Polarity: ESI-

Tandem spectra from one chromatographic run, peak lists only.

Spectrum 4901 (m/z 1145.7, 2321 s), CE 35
517.0 | 4 / 531.0 | 5 / 658.0 | 3 / 660.1 | 3 / 838.3 | 3 / 874.4 | 4 / 919.7 | 5 / 931.0 | 3 / 981.3 | 7 / 992.2 | 3 / 1031.9 | 10 / 1032.5 | 4 / 1041.2 | 83 / 1052.6 | 6 / 1058.6 | 4 / 1066.2 | 5 / 1081.4 | 24 / 1096.3 | 5 / 1098.0 | 100 / 1099.2 | 44 / 1100.3 | 7 / 1102.1 | 5 / 1108.2 | 7 / 1123.1 | 13 / 1124.6 | 3 / 1125.6 | 9 / 1126.5 | 4 / 1127.4 | 2

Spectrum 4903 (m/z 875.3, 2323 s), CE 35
625.6 | 6 / 668.2 | 9 / 710.0 | 26 / 727.8 | 100 / 828.7 | 91

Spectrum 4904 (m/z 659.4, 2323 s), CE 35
589.9 | 3 / 599.3 | 100 / 600.4 | 33 / 613.3 | 13 / 635.9 | 30 / 636.6 | 4

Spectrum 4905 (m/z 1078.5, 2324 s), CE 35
1030.4 | 2 / 1032.2 | 100

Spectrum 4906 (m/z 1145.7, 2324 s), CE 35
739.6 | 8 / 857.3 | 13 / 900.3 | 5 / 935.8 | 4 / 937.6 | 4 / 939.2 | 8 / 966.3 | 4 / 982.3 | 9 / 983.3 | 5 / 999.2 | 4 / 1001.7 | 5 / 1032.0 | 19 / 1041.1 | 100 / 1041.7 | 10 / 1044.7 | 5 / 1045.4 | 12 / 1047.3 | 15 / 1077.7 | 4 / 1081.4 | 13 / 1082.0 | 4 / 1082.9 | 5 / 1084.6 | 5 / 1097.1 | 8 / 1098.3 | 69 / 1099.2 | 69 / 1100.1 | 38 / 1113.2 | 16 / 1114.2 | 4

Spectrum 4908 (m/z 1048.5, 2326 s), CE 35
1002.2 | 100

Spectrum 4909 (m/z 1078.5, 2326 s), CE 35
1032.2 | 100

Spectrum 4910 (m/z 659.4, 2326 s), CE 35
599.3 | 100 / 600.3 | 34 / 613.3 | 5 / 636.2 | 13

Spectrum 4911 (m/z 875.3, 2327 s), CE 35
625.7 | 5 / 668.2 | 12 / 709.5 | 3 / 710.1 | 21 / 727.3 | 12 / 727.9 | 100 / 828.1 | 15 / 828.8 | 80

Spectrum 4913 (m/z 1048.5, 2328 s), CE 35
1002.3 | 100

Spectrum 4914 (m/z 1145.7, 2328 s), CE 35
655.3 | 8 / 857.5 | 5 / 938.1 | 4 / 957.3 | 5 / 959.2 | 8 / 963.2 | 4 / 981.3 | 10 / 1003.6 | 8 / 1004.4 | 6 / 1032.8 | 6 / 1034.9 | 5 / 1041.2 | 100 / 1055.3 | 17 / 1056.2 | 21 / 1057.2 | 5 / 1066.4 | 11 / 1074.8 | 5 / 1081.5 | 21 / 1083.2 | 9 / 1097.2 | 29 / 1098.2 | 69 / 1099.2 | 46 / 1100.2 | 19 / 1110.7 | 7 / 1112.7 | 14 / 1122.1 | 4 / 1126.2 | 11 / 1127.3 | 10

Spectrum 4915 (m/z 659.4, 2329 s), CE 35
599.3 | 100 / 600.3 | 29 / 613.1 | 4 / 636.0 | 4

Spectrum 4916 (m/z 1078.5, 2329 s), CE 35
1032.2 | 100

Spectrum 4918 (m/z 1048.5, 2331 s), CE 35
1002.2 | 100

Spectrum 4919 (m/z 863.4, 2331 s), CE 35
492.7 | 2 / 502.7 | 2 / 714.7 | 4 / 798.8 | 5 / 817.0 | 100

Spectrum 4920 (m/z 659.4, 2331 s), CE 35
591.9 | 2 / 599.3 | 100 / 600.3 | 33 / 613.2 | 3

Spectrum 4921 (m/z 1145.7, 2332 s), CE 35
753.1 | 5 / 761.4 | 6 / 849.2 | 5 / 857.4 | 5 / 886.7 | 6 / 938.1 | 10 / 951.7 | 6 / 982.4 | 9 / 991.3 | 8 / 999.1 | 5 / 1003.5 | 5 / 1031.6 | 9 / 1041.1 | 100 / 1052.2 | 7 / 1076.1 | 6 / 1081.5 | 25 / 1083.9 | 5 / 1097.2 | 30 / 1097.9 | 65 / 1098.6 | 50 / 1099.3 | 58 / 1100.2 | 12 / 1101.4 | 8 / 1113.3 | 5 / 1122.6 | 10 / 1126.3 | 12 / 1127.3 | 7 / 1128.4 | 7

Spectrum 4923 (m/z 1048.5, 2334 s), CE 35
1002.3 | 100

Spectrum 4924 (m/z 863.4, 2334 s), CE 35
714.8 | 3 / 798.7 | 6 / 817.0 | 100

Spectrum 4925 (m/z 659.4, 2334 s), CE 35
589.9 | 3 / 599.4 | 100 / 600.3 | 32

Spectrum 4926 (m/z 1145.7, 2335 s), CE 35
702.5 | 5 / 729.6 | 7 / 758.5 | 5 / 769.3 | 4 / 772.5 | 4 / 811.4 | 9 / 884.3 | 7 / 902.8 | 9 / 983.6 | 6 / 1003.6 | 6 / 1034.4 | 8 / 1041.2 | 92 / 1041.8 | 4 / 1054.8 | 4 / 1077.0 | 8 / 1079.6 | 9 / 1081.4 | 38 / 1083.7 | 6 / 1086.2 | 5 / 1087.4 | 9 / 1097.9 | 25 / 1099.0 | 100 / 1100.0 | 8 / 1101.3 | 9 / 1116.5 | 7 / 1125.3 | 20 / 1126.4 | 14 / 1127.1 | 10

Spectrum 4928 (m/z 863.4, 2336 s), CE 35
305.1 | 3 / 492.8 | 3 / 715.0 | 3 / 798.8 | 5 / 817.0 | 100

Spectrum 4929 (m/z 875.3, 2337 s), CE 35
625.6 | 6 / 668.1 | 10 / 710.0 | 29 / 727.8 | 100 / 828.0 | 6 / 828.7 | 94

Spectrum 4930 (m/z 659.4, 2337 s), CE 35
599.3 | 100 / 600.4 | 34 / 613.4 | 3

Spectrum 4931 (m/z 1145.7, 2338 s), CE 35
530.5 | 4 / 678.1 | 5 / 713.6 | 6 / 793.4 | 9 / 821.1 | 3 / 833.4 | 4 / 857.0 | 3 / 857.7 | 6 / 901.3 | 4 / 922.7 | 11 / 939.3 | 4 / 982.3 | 11 / 989.6 | 6 / 1031.3 | 4 / 1041.2 | 100 / 1068.0 | 6 / 1071.4 | 6 / 1078.3 | 4 / 1081.5 | 24 / 1084.9 | 7 / 1087.3 | 4 / 1097.2 | 16 / 1098.1 | 60 / 1099.0 | 59 / 1099.9 | 9 / 1101.5 | 8 / 1111.2 | 3 / 1112.3 | 7

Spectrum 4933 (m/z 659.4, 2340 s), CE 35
589.9 | 2 / 592.0 | 2 / 599.3 | 100 / 600.4 | 32

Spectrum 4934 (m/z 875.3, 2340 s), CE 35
625.9 | 4 / 668.1 | 8 / 710.1 | 19 / 727.8 | 100 / 828.2 | 14 / 828.9 | 67

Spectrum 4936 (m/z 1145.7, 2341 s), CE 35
556.2 | 4 / 586.5 | 2 / 637.3 | 2 / 871.1 | 2 / 886.4 | 5 / 902.0 | 5 / 902.9 | 2 / 922.7 | 4 / 937.9 | 4 / 981.2 | 4 / 996.8 | 2 / 1041.3 | 100 / 1042.5 | 2 / 1081.4 | 15 / 1086.5 | 3 / 1097.6 | 16 / 1098.5 | 53 / 1099.3 | 11 / 1100.5 | 7 / 1107.6 | 2 / 1109.2 | 10 / 1114.3 | 3 / 1119.5 | 5 / 1127.3 | 5

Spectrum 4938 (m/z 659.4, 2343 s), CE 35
589.8 | 2 / 592.0 | 2 / 599.3 | 100 / 600.3 | 36

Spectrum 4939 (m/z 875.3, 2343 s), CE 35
626.1 | 5 / 668.2 | 10 / 709.6 | 4 / 710.2 | 19 / 727.8 | 100 / 828.8 | 91

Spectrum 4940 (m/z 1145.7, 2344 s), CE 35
777.2 | 2 / 789.9 | 2 / 820.9 | 4 / 833.3 | 3 / 841.5 | 3 / 857.3 | 8 / 921.6 | 2 / 923.6 | 3 / 938.3 | 6 / 940.9 | 3 / 944.3 | 4 / 992.4 | 3 / 1002.3 | 3 / 1008.4 | 2 / 1010.2 | 3 / 1041.2 | 100 / 1050.9 | 3 / 1080.1 | 6 / 1081.3 | 26 / 1085.3 | 5 / 1097.2 | 3 / 1098.4 | 43 / 1099.3 | 33 / 1100.3 | 17 / 1108.4 | 4 / 1110.5 | 5 / 1126.4 | 11 / 1127.5 | 4

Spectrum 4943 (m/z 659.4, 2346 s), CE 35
599.3 | 100 / 600.3 | 32

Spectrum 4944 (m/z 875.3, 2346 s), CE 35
625.7 | 7 / 668.1 | 11 / 710.0 | 24 / 727.8 | 100 / 828.7 | 81

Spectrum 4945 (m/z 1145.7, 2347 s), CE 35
623.2 | 4 / 692.0 | 6 / 708.0 | 4 / 767.4 | 4 / 848.1 | 5 / 857.1 | 4 / 899.0 | 5 / 917.4 | 4 / 939.2 | 5 / 965.7 | 4 / 1016.6 | 6 / 1032.2 | 10 / 1041.1 | 100 / 1041.7 | 5 / 1043.3 | 5 / 1073.8 | 4 / 1080.9 | 8 / 1081.6 | 40 / 1082.9 | 4 / 1096.5 | 7 / 1097.6 | 27 / 1098.4 | 50 / 1099.1 | 58 / 1100.1 | 8 / 1117.8 | 4 / 1118.6 | 5 / 1125.0 | 5 / 1127.0 | 6

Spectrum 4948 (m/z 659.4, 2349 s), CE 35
599.3 | 100 / 600.3 | 34

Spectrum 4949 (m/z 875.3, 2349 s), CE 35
625.7 | 5 / 668.2 | 10 / 709.9 | 22 / 727.8 | 100 / 828.3 | 22 / 828.9 | 73

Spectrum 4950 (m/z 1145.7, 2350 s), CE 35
489.6 | 6 / 710.0 | 6 / 804.7 | 4 / 830.9 | 4 / 857.2 | 5 / 918.9 | 6 / 937.3 | 5 / 938.1 | 7 / 982.2 | 4 / 984.4 | 7 / 1007.0 | 3 / 1041.3 | 100 / 1047.2 | 4 / 1052.2 | 4 / 1056.4 | 3 / 1075.8 | 4 / 1076.7 | 4 / 1081.3 | 25 / 1084.0 | 2 / 1097.4 | 8 / 1098.4 | 45 / 1099.3 | 30 / 1100.3 | 11 / 1101.3 | 6 / 1109.1 | 3 / 1110.8 | 10 / 1117.9 | 9 / 1123.6 | 10

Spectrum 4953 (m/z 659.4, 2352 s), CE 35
589.8 | 3 / 590.8 | 3 / 599.4 | 100 / 600.3 | 36

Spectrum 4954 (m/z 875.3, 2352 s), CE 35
625.7 | 5 / 668.1 | 9 / 710.0 | 26 / 727.8 | 100 / 810.7 | 3 / 828.2 | 23 / 828.8 | 77

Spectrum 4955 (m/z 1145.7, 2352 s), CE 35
530.9 | 3 / 591.6 | 3 / 856.7 | 4 / 886.0 | 2 / 892.9 | 3 / 917.3 | 3 / 939.1 | 8 / 946.0 | 3 / 963.1 | 4 / 1041.3 | 100 / 1051.5 | 8 / 1063.3 | 3 / 1069.2 | 3 / 1070.1 | 4 / 1077.9 | 3 / 1080.0 | 9 / 1081.5 | 44 / 1095.3 | 2 / 1097.2 | 32 / 1097.8 | 11 / 1098.5 | 71 / 1099.2 | 30 / 1100.2 | 6 / 1101.9 | 5 / 1109.6 | 8 / 1110.5 | 4 / 1113.3 | 3 / 1123.4 | 5

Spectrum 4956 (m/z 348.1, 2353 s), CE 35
207.0 | 100 / 208.1 | 4 / 278.9 | 4 / 290.8 | 41 / 304.0 | 100 / 305.0 | 9

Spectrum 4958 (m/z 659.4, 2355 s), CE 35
589.8 | 2 / 599.3 | 100 / 600.4 | 32

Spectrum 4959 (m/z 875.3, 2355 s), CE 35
625.9 | 5 / 668.2 | 9 / 710.0 | 22 / 727.8 | 100 / 828.3 | 25 / 828.9 | 60

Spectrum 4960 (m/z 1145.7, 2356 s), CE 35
614.9 | 4 / 631.1 | 4 / 872.4 | 4 / 921.9 | 7 / 923.1 | 5 / 927.5 | 5 / 936.4 | 6 / 938.4 | 8 / 946.7 | 5 / 949.0 | 4 / 982.4 | 3 / 983.3 | 5 / 994.5 | 4 / 1023.4 | 4 / 1041.2 | 100 / 1042.7 | 4 / 1056.9 | 4 / 1065.3 | 6 / 1067.2 | 5 / 1077.1 | 4 / 1081.4 | 19 / 1098.2 | 34 / 1099.2 | 28 / 1100.3 | 14 / 1102.2 | 4 / 1103.1 | 6 / 1111.2 | 4 / 1125.1 | 6

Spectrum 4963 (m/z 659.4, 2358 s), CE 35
599.3 | 100 / 600.3 | 31 / 613.1 | 2

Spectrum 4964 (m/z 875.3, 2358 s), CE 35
625.7 | 3 / 668.2 | 10 / 710.0 | 26 / 727.8 | 100 / 828.7 | 78

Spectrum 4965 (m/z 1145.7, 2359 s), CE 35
460.6 | 4 / 463.1 | 3 / 571.0 | 2 / 784.4 | 2 / 857.6 | 2 / 865.3 | 3 / 878.8 | 5 / 900.4 | 4 / 989.5 | 4 / 992.6 | 2 / 1019.3 | 4 / 1032.2 | 9 / 1040.8 | 43 / 1041.4 | 100 / 1081.5 | 29 / 1096.3 | 13 / 1097.9 | 25 / 1098.5 | 46 / 1099.2 | 43 / 1100.3 | 8 / 1101.0 | 2 / 1101.9 | 2 / 1108.3 | 3 / 1109.1 | 10 / 1110.5 | 4 / 1123.0 | 12 / 1126.1 | 13

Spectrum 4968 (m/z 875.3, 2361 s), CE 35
625.5 | 3 / 668.0 | 12 / 709.9 | 19 / 727.8 | 100 / 828.2 | 10 / 828.8 | 76

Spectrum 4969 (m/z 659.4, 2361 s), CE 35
599.3 | 100 / 600.3 | 32 / 613.1 | 3

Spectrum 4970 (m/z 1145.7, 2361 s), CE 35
569.2 | 4 / 600.9 | 3 / 604.0 | 3 / 631.3 | 5 / 849.2 | 7 / 857.4 | 8 / 917.8 | 2 / 939.3 | 7 / 942.9 | 2 / 971.2 | 3 / 991.6 | 3 / 1019.8 | 5 / 1041.2 | 100 / 1052.4 | 5 / 1055.0 | 7 / 1065.9 | 3 / 1077.2 | 4 / 1081.4 | 16 / 1095.3 | 2 / 1096.0 | 5 / 1097.5 | 22 / 1098.4 | 41 / 1099.2 | 27 / 1100.3 | 8 / 1107.7 | 3 / 1122.8 | 2 / 1125.8 | 8 / 1127.7 | 4

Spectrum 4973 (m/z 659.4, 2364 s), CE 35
590.0 | 2 / 599.4 | 100 / 600.4 | 40 / 613.1 | 2
